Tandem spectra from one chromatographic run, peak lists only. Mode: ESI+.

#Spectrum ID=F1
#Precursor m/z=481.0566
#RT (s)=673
# ProductMz,Abund
109.096,24
141.102,23
149.028,21
165.097,26
226.256,25
237.979,28
242.276,20
254.296,21
275.163,21
287.160,24
307.128,19
322.882,22
363.178,21
411.261,21
437.191,22
441.298,100
442.305,32
442.341,33
478.285,23
478.521,20
479.271,46
479.322,22
//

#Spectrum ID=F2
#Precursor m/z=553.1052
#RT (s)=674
# ProductMz,Abund
132.986,2
136.171,2
226.951,3
282.313,2
385.153,2
409.216,2
441.216,7
441.286,2
442.222,5
464.516,3
488.770,2
497.279,100
497.359,2
498.281,51
499.286,7
516.299,2
538.310,3
550.325,4
550.576,5
550.621,6
551.354,39
551.479,3
//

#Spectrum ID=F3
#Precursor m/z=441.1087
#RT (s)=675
# ProductMz,Abund
169.118,3
214.254,3
224.888,3
265.973,3
270.310,2
305.108,3
345.887,3
359.205,2
370.760,3
371.168,3
371.224,4
372.168,3
377.354,2
398.314,3
404.379,3
438.239,6
438.409,3
438.502,100
438.981,3
439.200,4
439.234,6
439.506,40
//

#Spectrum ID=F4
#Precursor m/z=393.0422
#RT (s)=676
# ProductMz,Abund
119.088,50
129.988,46
134.094,53
149.024,50
158.965,47
226.950,74
281.147,46
310.310,50
323.264,100
325.066,42
377.327,53
390.259,46
391.196,40
391.286,39
//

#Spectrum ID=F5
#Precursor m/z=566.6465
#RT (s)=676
# ProductMz,Abund
90.975,10
138.178,12
158.964,38
175.092,14
184.902,14
226.952,100
266.284,12
287.142,10
294.943,42
296.355,10
343.986,10
362.926,100
363.923,20
364.068,10
375.018,10
429.949,10
430.914,60
478.527,12
529.444,12
529.847,11
551.701,10
552.585,10
//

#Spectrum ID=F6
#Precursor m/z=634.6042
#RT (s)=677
# ProductMz,Abund
129.071,9
130.163,11
158.965,43
226.954,65
265.956,8
311.299,8
336.337,9
362.925,100
364.918,8
366.964,9
430.915,63
432.923,11
451.225,7
469.217,7
469.927,8
498.908,12
507.156,7
563.134,9
566.892,11
569.316,12
631.438,7
632.476,7
//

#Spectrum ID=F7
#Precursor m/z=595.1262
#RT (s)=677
# ProductMz,Abund
158.964,47
173.083,18
185.078,18
226.953,100
243.118,18
243.938,21
252.879,26
259.043,18
271.156,18
282.286,20
311.292,29
312.320,18
320.867,23
362.918,21
391.913,19
456.853,23
493.547,26
523.138,20
538.604,24
558.557,18
574.398,23
593.359,24
//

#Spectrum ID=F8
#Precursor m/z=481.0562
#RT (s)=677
# ProductMz,Abund
226.256,15
226.952,17
231.081,15
232.129,14
243.941,13
255.054,14
256.260,12
265.963,13
267.149,12
283.313,13
326.399,13
333.208,18
364.897,15
411.225,13
414.260,13
416.207,13
441.298,100
442.304,16
464.511,13
478.743,16
479.376,16
479.434,12
//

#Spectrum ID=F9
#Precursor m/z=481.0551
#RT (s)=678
# ProductMz,Abund
141.128,29
149.029,34
166.124,32
199.853,31
230.241,29
232.139,34
256.257,34
305.118,30
421.221,29
426.420,34
439.277,43
441.300,100
442.304,90
463.299,31
464.007,37
477.418,46
478.348,37
478.398,33
479.267,38
479.380,26
//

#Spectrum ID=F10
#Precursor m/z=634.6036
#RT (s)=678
# ProductMz,Abund
90.877,8
158.965,39
159.009,7
178.139,11
189.060,8
226.951,100
240.263,7
284.874,7
295.961,8
336.939,9
338.168,9
362.926,42
363.941,13
415.266,7
430.912,54
432.930,7
456.845,8
498.905,11
569.315,16
587.436,7
592.314,7
631.307,7
//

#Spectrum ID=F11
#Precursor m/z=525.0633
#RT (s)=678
# ProductMz,Abund
94.065,16
173.083,17
226.951,27
270.326,17
305.150,15
305.247,17
320.861,39
373.159,14
455.254,16
455.310,52
455.875,17
456.321,16
457.832,16
458.330,15
465.822,20
506.543,18
518.823,14
522.594,100
522.670,15
523.288,24
523.368,16
523.476,19
//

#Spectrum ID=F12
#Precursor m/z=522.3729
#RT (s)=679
# ProductMz,Abund
145.956,56
184.888,90
201.864,65
226.250,59
252.884,63
282.312,56
320.855,55
337.169,53
388.847,100
392.204,69
436.490,53
441.267,59
451.313,54
455.313,78
456.309,58
457.311,55
477.356,58
485.277,60
513.509,60
519.820,64
520.310,65
520.574,83
//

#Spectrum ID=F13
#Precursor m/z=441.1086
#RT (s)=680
# ProductMz,Abund
141.094,4
186.227,3
197.969,3
215.252,4
226.963,3
239.926,3
284.799,3
287.836,3
302.958,3
353.156,3
357.282,4
363.088,4
372.159,3
398.305,3
405.367,3
438.246,16
438.501,100
439.196,5
439.224,5
439.272,7
439.384,3
439.506,69
//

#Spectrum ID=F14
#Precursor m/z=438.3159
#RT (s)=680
# ProductMz,Abund
143.109,53
184.891,73
196.036,71
214.246,55
227.203,77
242.287,64
265.965,53
285.811,71
304.975,71
315.106,59
316.174,82
371.164,65
379.253,53
384.356,58
435.230,100
435.300,61
436.094,76
436.381,58
//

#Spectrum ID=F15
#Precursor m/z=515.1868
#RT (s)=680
# ProductMz,Abund
107.972,17
193.121,68
193.176,15
194.130,14
226.951,35
237.111,100
238.114,19
243.944,25
251.935,14
271.187,14
327.200,15
347.253,17
381.310,21
441.297,17
453.781,13
468.147,16
485.290,14
512.312,15
512.575,23
512.818,14
513.294,17
513.402,19
//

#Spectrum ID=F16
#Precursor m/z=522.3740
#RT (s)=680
# ProductMz,Abund
184.889,100
209.047,26
217.047,26
226.950,46
252.881,26
268.953,24
282.315,27
320.860,71
328.862,25
388.859,32
419.228,24
441.291,32
455.267,39
455.303,25
456.319,36
457.315,26
479.319,24
485.293,34
518.363,26
518.957,24
519.339,34
520.586,38
//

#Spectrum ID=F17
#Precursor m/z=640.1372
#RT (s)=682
# ProductMz,Abund
120.987,21
122.092,20
136.116,22
226.954,40
243.935,20
265.962,34
283.266,31
286.313,22
391.189,22
401.942,25
430.922,22
432.918,27
472.305,21
476.340,21
507.149,25
554.386,22
569.315,100
595.899,21
636.902,22
637.343,31
637.388,33
638.315,22
//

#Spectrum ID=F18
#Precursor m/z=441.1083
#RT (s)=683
# ProductMz,Abund
131.169,4
179.110,3
184.980,3
214.255,3
215.085,3
304.971,3
320.137,3
322.345,4
333.169,3
400.259,3
407.213,4
428.111,3
432.131,5
434.814,4
437.460,4
438.240,15
438.347,3
438.502,100
439.202,4
439.240,7
439.345,3
439.504,54
//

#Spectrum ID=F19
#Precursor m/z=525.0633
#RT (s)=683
# ProductMz,Abund
95.089,23
158.966,14
184.889,14
253.876,16
254.287,12
265.961,13
291.122,11
312.332,12
325.235,18
393.021,12
455.280,13
455.328,13
456.320,26
457.308,16
457.853,26
471.358,16
478.538,14
492.818,12
506.565,16
521.580,12
522.298,14
522.594,100
//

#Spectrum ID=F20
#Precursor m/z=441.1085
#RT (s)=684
# ProductMz,Abund
129.990,4
203.127,5
221.972,6
239.165,4
304.975,8
308.880,5
314.149,6
358.164,5
395.189,5
406.213,5
434.532,3
438.239,18
438.296,4
438.400,4
438.502,100
438.796,8
439.069,3
439.237,6
439.299,6
439.342,6
439.455,4
439.506,49
//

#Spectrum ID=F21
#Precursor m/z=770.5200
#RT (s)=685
# ProductMz,Abund
150.128,11
158.967,19
205.100,11
225.981,12
226.952,100
227.952,11
233.146,11
243.972,10
333.233,12
362.927,34
364.934,13
367.219,13
430.916,68
494.590,11
498.897,43
566.890,16
634.877,44
635.880,12
636.877,14
702.862,17
766.543,12
768.641,20
//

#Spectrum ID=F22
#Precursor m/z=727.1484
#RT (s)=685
# ProductMz,Abund
129.988,55
138.136,67
183.114,63
184.885,56
202.948,50
226.951,58
227.952,99
271.145,53
320.864,51
362.933,63
427.274,55
471.867,52
503.245,50
524.826,67
592.812,100
660.814,59
685.434,92
686.468,69
706.515,53
725.297,53
725.430,55
725.492,64
//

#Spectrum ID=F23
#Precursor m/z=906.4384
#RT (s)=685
# ProductMz,Abund
218.919,9
226.952,100
227.956,10
265.960,13
362.926,18
401.936,13
418.919,11
430.911,16
494.574,18
498.901,15
536.561,12
566.886,17
573.853,10
605.916,16
634.876,24
702.860,26
741.873,10
760.809,9
770.159,9
770.848,25
903.570,37
904.556,29
//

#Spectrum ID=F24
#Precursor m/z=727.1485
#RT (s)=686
# ProductMz,Abund
132.985,49
133.091,49
184.888,73
190.906,49
226.951,77
252.881,50
254.098,49
265.162,54
270.985,48
297.246,49
300.991,50
388.861,53
524.824,82
569.310,53
592.809,60
658.379,56
671.809,49
685.430,100
686.436,76
722.776,52
723.514,49
724.491,57
//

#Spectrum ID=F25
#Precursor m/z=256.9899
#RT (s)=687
# ProductMz,Abund
129.988,72
189.088,70
219.005,83
239.147,100
245.093,83
255.124,83
//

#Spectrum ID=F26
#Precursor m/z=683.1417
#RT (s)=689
# ProductMz,Abund
133.990,34
165.127,36
226.957,100
257.076,33
278.131,31
305.156,50
320.856,34
340.944,32
353.205,35
372.379,56
379.913,56
424.937,32
483.228,61
558.430,31
597.337,34
613.339,50
613.384,33
614.390,32
635.305,34
679.440,39
679.492,38
681.562,32
//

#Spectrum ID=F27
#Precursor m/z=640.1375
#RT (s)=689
# ProductMz,Abund
185.075,58
215.108,55
216.186,68
226.949,86
227.966,56
232.979,54
251.232,60
278.221,62
282.309,62
283.263,89
299.133,55
311.292,62
362.928,77
447.891,55
515.889,56
569.316,80
570.327,56
571.320,100
605.302,61
636.409,60
637.356,68
638.610,62
//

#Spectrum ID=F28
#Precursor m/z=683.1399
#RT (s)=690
# ProductMz,Abund
158.966,100
172.983,31
199.105,59
226.952,63
235.135,32
247.128,31
252.891,36
271.152,37
274.152,36
294.942,33
307.916,31
310.905,31
360.227,36
428.275,32
430.921,33
435.218,39
473.130,31
477.974,33
547.045,33
613.336,45
647.427,39
681.364,63
//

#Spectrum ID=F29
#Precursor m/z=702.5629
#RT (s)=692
# ProductMz,Abund
90.981,8
158.965,35
187.092,9
226.952,66
252.890,7
278.253,8
294.945,13
356.948,7
362.928,22
430.911,100
431.931,16
498.896,19
500.939,8
537.899,8
566.879,11
568.041,7
569.346,8
634.873,14
639.419,8
698.485,15
699.414,9
699.483,10
//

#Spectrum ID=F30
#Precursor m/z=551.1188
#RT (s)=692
# ProductMz,Abund
130.158,50
203.067,45
226.249,51
226.951,53
265.960,49
267.129,45
296.340,44
298.344,45
299.356,66
360.215,49
381.155,47
425.217,77
427.743,48
470.337,43
473.849,49
481.256,59
482.275,46
482.326,46
485.302,61
547.593,51
549.336,100
549.430,54
//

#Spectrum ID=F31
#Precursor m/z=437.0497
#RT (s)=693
# ProductMz,Abund
129.988,51
130.989,56
186.092,53
212.254,50
232.997,65
252.870,100
257.054,53
284.292,53
315.166,56
318.213,45
320.867,50
351.095,51
419.241,58
434.196,45
434.289,58
434.762,55
435.177,50
435.240,60
435.291,50
//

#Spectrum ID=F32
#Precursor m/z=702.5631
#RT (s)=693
# ProductMz,Abund
64.057,7
153.040,6
158.965,29
226.952,100
227.957,9
247.204,7
286.303,7
362.808,8
362.924,33
362.975,8
430.746,10
430.912,93
498.899,28
503.483,7
553.891,6
566.887,19
663.914,7
698.477,7
698.990,14
699.477,18
699.597,7
700.390,11
//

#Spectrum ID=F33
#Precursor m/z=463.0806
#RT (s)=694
# ProductMz,Abund
128.116,32
158.966,39
159.966,38
188.109,55
204.141,30
226.952,100
257.076,35
260.875,33
265.145,29
275.168,30
295.225,38
325.057,40
330.283,32
375.130,34
377.191,30
393.204,70
406.229,31
419.327,53
431.275,37
461.166,58
461.261,36
461.348,43
//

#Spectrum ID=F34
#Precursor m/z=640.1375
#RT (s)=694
# ProductMz,Abund
158.967,42
216.096,36
226.953,85
235.058,42
265.961,58
283.262,57
308.894,36
310.222,39
311.295,36
362.937,37
364.923,40
364.965,41
367.048,37
498.929,37
569.312,100
570.309,42
591.945,42
605.346,41
636.404,37
637.401,92
638.214,46
638.476,44
//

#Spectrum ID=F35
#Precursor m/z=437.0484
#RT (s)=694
# ProductMz,Abund
135.001,49
171.133,57
184.895,66
206.186,57
232.989,52
252.875,76
257.291,48
265.959,53
300.979,52
337.272,63
371.121,50
371.168,66
383.905,55
399.258,53
424.483,51
433.328,51
434.284,79
434.398,71
434.768,56
435.099,58
435.190,52
435.295,100
//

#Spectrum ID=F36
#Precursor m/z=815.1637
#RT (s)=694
# ProductMz,Abund
150.131,90
158.966,60
183.123,33
200.962,32
207.104,42
226.953,100
265.965,41
291.234,34
362.923,86
377.381,32
388.844,39
430.908,51
430.940,38
437.198,38
438.506,35
469.928,54
478.955,35
537.919,35
679.042,35
812.389,38
812.503,40
813.530,32
//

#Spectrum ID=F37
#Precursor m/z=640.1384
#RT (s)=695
# ProductMz,Abund
125.020,51
158.963,100
160.975,47
215.091,45
226.946,47
265.962,78
282.308,45
300.975,49
312.301,44
333.943,52
336.929,45
344.164,46
367.182,43
376.199,46
379.922,43
396.836,46
441.023,43
507.171,48
520.648,56
569.313,54
637.414,56
638.214,87
//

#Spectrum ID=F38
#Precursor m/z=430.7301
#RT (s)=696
# ProductMz,Abund
109.904,3
149.023,4
157.084,3
158.965,25
164.078,3
191.096,3
221.141,3
226.952,100
227.955,7
243.938,3
252.872,3
253.873,3
289.088,3
294.937,6
356.253,3
362.928,6
374.251,3
387.159,3
415.253,4
427.262,4
428.331,3
429.165,4
//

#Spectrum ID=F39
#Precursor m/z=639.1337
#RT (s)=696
# ProductMz,Abund
108.084,35
122.099,31
129.985,28
133.102,38
158.969,30
213.127,31
216.918,30
219.099,28
226.953,100
230.102,29
243.954,26
260.978,26
261.129,28
273.151,27
283.258,28
296.339,29
313.314,27
362.929,74
536.597,26
569.316,100
570.312,36
571.329,37
//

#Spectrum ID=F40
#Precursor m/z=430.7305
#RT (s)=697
# ProductMz,Abund
129.990,8
158.967,16
165.089,2
167.038,2
190.991,3
226.952,100
227.953,6
250.881,2
252.871,3
294.942,8
295.943,5
320.866,3
327.211,4
349.307,3
362.194,3
362.925,6
372.243,3
388.354,2
415.313,2
428.243,3
428.377,2
429.167,5
//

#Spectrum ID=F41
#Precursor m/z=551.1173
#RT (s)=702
# ProductMz,Abund
209.035,29
210.117,30
227.264,41
228.236,28
233.134,33
243.119,52
254.278,55
276.164,28
280.294,32
290.050,29
304.146,28
311.303,28
311.918,29
419.352,33
481.260,100
506.225,34
518.203,28
520.566,45
548.350,28
548.518,29
548.570,34
548.612,28
//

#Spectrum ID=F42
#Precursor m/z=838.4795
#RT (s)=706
# ProductMz,Abund
90.978,8
158.965,23
197.984,8
226.952,100
265.968,10
294.938,14
300.067,7
303.022,8
362.924,28
430.912,30
431.929,8
448.229,7
498.901,10
498.944,9
566.887,27
567.895,8
634.872,18
701.548,7
702.862,26
704.657,7
755.748,8
835.569,12
//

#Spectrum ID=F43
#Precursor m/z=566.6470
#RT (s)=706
# ProductMz,Abund
138.139,8
158.966,38
184.889,8
185.889,9
226.952,100
227.962,14
268.299,8
277.216,8
282.316,18
294.936,17
298.091,8
360.398,8
362.928,72
364.947,9
430.660,10
430.917,49
431.919,8
498.206,8
498.902,9
501.089,8
523.563,10
564.601,16
//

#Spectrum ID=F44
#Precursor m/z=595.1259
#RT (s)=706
# ProductMz,Abund
155.066,36
158.970,41
226.951,100
252.882,30
253.880,33
255.287,29
256.981,38
282.323,37
294.938,40
320.867,34
348.164,30
362.928,71
388.834,34
458.940,35
487.988,31
509.585,40
525.291,71
550.576,30
553.446,29
554.445,31
558.859,31
593.358,47
//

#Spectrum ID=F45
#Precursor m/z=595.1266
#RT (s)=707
# ProductMz,Abund
184.886,28
216.925,30
226.958,80
246.107,28
253.065,27
292.952,26
306.131,28
311.292,33
418.908,27
458.940,33
465.508,27
476.406,27
492.547,44
525.242,26
525.285,100
526.344,26
527.296,33
538.587,26
553.461,41
591.602,28
592.650,29
593.370,28
//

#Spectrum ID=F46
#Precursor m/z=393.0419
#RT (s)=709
# ProductMz,Abund
120.991,19
125.109,18
149.028,21
156.992,21
158.966,100
184.894,24
209.102,20
226.951,33
284.300,38
295.116,20
323.891,16
325.056,16
326.147,25
329.242,19
337.126,18
344.227,18
390.182,23
390.787,23
391.184,18
391.246,24
391.273,22
391.311,17
//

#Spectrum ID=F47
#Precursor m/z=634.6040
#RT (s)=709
# ProductMz,Abund
158.965,58
226.951,100
227.963,13
243.940,9
294.946,16
349.144,10
362.928,73
363.942,9
364.927,9
421.405,8
429.933,9
430.915,49
431.941,10
432.913,8
491.268,9
498.902,16
569.317,9
570.584,9
571.326,9
593.438,8
600.324,8
631.465,11
//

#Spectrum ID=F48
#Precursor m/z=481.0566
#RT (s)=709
# ProductMz,Abund
126.068,31
141.163,34
151.018,21
228.237,24
229.240,22
242.281,25
243.935,24
254.270,21
353.131,24
362.691,28
401.893,23
404.399,20
413.262,24
441.298,100
446.280,27
448.262,23
450.232,21
478.154,20
478.387,22
478.473,23
479.246,30
479.329,22
//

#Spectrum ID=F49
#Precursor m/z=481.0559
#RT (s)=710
# ProductMz,Abund
178.974,33
209.039,30
210.108,32
226.260,27
226.956,34
230.072,26
254.284,27
259.129,36
270.311,25
345.239,27
411.240,28
417.886,25
437.190,29
437.264,27
441.302,100
442.296,65
443.297,26
464.225,30
478.288,33
478.523,27
478.741,29
479.262,28
//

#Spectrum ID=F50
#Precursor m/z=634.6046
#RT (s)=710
# ProductMz,Abund
90.979,15
108.088,13
150.131,11
156.071,10
158.965,59
223.151,12
226.954,79
227.953,11
254.282,10
291.238,11
294.937,12
309.283,13
362.927,100
410.856,10
430.915,73
431.919,17
465.212,10
469.933,10
498.910,28
510.384,11
569.304,10
616.623,11
//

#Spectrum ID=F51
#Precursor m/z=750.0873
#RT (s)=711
# ProductMz,Abund
226.955,12
247.210,8
283.270,8
304.976,8
335.075,7
379.937,9
430.909,7
447.908,13
461.053,8
469.920,9
514.909,7
683.453,11
693.346,10
709.383,100
710.379,55
711.380,54
712.383,32
713.370,8
745.845,11
746.845,20
747.540,8
747.851,21
//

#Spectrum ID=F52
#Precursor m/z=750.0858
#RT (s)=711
# ProductMz,Abund
158.962,4
226.952,9
333.063,2
362.917,2
430.917,3
474.937,3
498.897,3
515.893,2
650.088,2
693.347,3
694.352,3
695.343,3
696.345,3
709.379,100
710.386,35
711.379,37
712.381,17
713.378,3
746.843,8
747.516,2
747.846,10
748.159,3
//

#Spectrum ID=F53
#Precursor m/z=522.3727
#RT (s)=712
# ProductMz,Abund
133.084,52
166.129,43
252.261,46
252.880,70
253.065,52
298.338,42
301.215,44
317.223,45
318.866,46
343.185,43
353.168,46
386.862,42
388.852,72
389.316,42
401.302,52
455.332,46
492.553,42
519.461,73
519.552,76
520.221,59
520.582,100
520.801,44
//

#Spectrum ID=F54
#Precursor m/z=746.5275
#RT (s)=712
# ProductMz,Abund
137.097,6
158.968,9
200.947,10
201.070,6
226.955,13
229.064,6
252.875,5
414.807,10
472.914,6
569.352,6
648.602,6
683.420,9
683.482,6
693.346,7
709.378,100
710.375,29
711.384,11
743.439,8
743.979,6
744.549,7
744.821,15
744.924,7
//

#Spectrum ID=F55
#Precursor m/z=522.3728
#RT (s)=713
# ProductMz,Abund
130.993,59
184.891,59
209.053,67
227.955,51
242.285,55
270.276,71
320.860,53
321.242,59
340.362,58
440.166,51
441.293,100
442.303,63
453.168,51
454.953,55
455.321,92
456.857,65
465.525,94
504.320,72
518.628,68
519.281,79
520.356,58
520.431,53
//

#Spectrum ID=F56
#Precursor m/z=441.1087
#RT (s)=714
# ProductMz,Abund
111.120,43
122.100,35
189.047,31
241.062,33
253.132,33
275.116,29
299.127,28
315.158,43
396.420,40
402.289,39
406.728,37
421.205,35
436.421,31
437.237,71
437.332,28
438.233,100
438.499,91
439.245,92
439.342,29
439.382,31
439.509,99
441.115,31
//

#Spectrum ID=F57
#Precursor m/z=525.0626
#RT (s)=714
# ProductMz,Abund
151.040,8
203.130,9
270.280,8
282.310,16
312.329,9
320.860,8
355.252,17
388.846,11
391.016,9
393.219,8
396.180,10
455.327,16
461.028,9
508.548,10
511.384,11
521.797,9
522.296,9
522.349,9
522.561,38
522.597,100
523.268,12
523.474,9
//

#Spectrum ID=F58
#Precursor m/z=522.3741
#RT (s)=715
# ProductMz,Abund
172.064,40
184.895,51
216.922,50
226.950,43
227.258,57
252.885,40
264.275,44
270.285,100
275.116,57
320.861,56
320.985,41
355.248,40
391.118,50
419.140,46
437.132,43
439.202,41
455.278,57
485.818,43
519.345,49
520.266,43
520.323,78
520.802,57
//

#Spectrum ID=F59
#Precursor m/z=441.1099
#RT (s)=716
# ProductMz,Abund
103.957,34
225.073,30
230.120,30
242.288,48
244.293,33
265.966,43
271.057,34
275.118,43
302.981,31
315.188,47
329.167,46
331.881,36
371.220,34
375.200,36
399.233,30
406.716,39
420.147,40
426.108,33
438.240,100
438.504,68
439.249,57
439.508,57
//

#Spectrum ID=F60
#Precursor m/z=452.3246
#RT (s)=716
# ProductMz,Abund
121.103,52
171.070,83
200.946,69
246.120,52
247.946,59
256.312,79
297.226,69
316.890,65
362.915,65
366.149,54
388.870,49
407.250,52
408.456,75
413.263,100
415.927,59
449.197,44
449.288,68
450.731,49
//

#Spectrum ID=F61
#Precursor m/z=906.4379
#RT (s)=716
# ProductMz,Abund
158.967,29
197.978,14
226.823,11
226.952,100
227.957,15
256.965,11
362.925,74
388.854,12
430.914,49
469.913,15
494.565,13
498.903,19
566.887,20
568.432,11
631.256,13
634.883,33
676.907,13
702.864,19
770.844,18
880.921,11
903.570,41
904.565,29
//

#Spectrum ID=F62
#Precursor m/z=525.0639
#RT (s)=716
# ProductMz,Abund
107.087,33
185.083,32
203.068,24
240.266,27
254.286,46
268.297,28
289.088,29
291.061,25
299.323,29
312.329,25
320.861,26
386.910,29
451.280,29
455.238,28
455.316,29
465.530,31
490.307,26
522.263,26
522.475,34
522.591,100
522.807,28
523.259,38
//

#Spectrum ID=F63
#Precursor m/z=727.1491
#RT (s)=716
# ProductMz,Abund
119.085,21
226.950,39
276.948,21
359.745,22
362.919,18
391.917,21
419.238,18
420.890,18
430.923,20
568.893,18
654.966,23
656.520,18
656.684,21
657.378,32
685.438,100
686.450,38
688.451,18
707.486,19
724.739,20
724.801,18
725.396,23
725.442,39
//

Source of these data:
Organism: Cyanobacteria
Mass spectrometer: maXis
Preparation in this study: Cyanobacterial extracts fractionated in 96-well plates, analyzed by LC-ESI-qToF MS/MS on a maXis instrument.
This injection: method: LC-ESI-qToF MS/MS, maXis
Title: Cyanobacteria
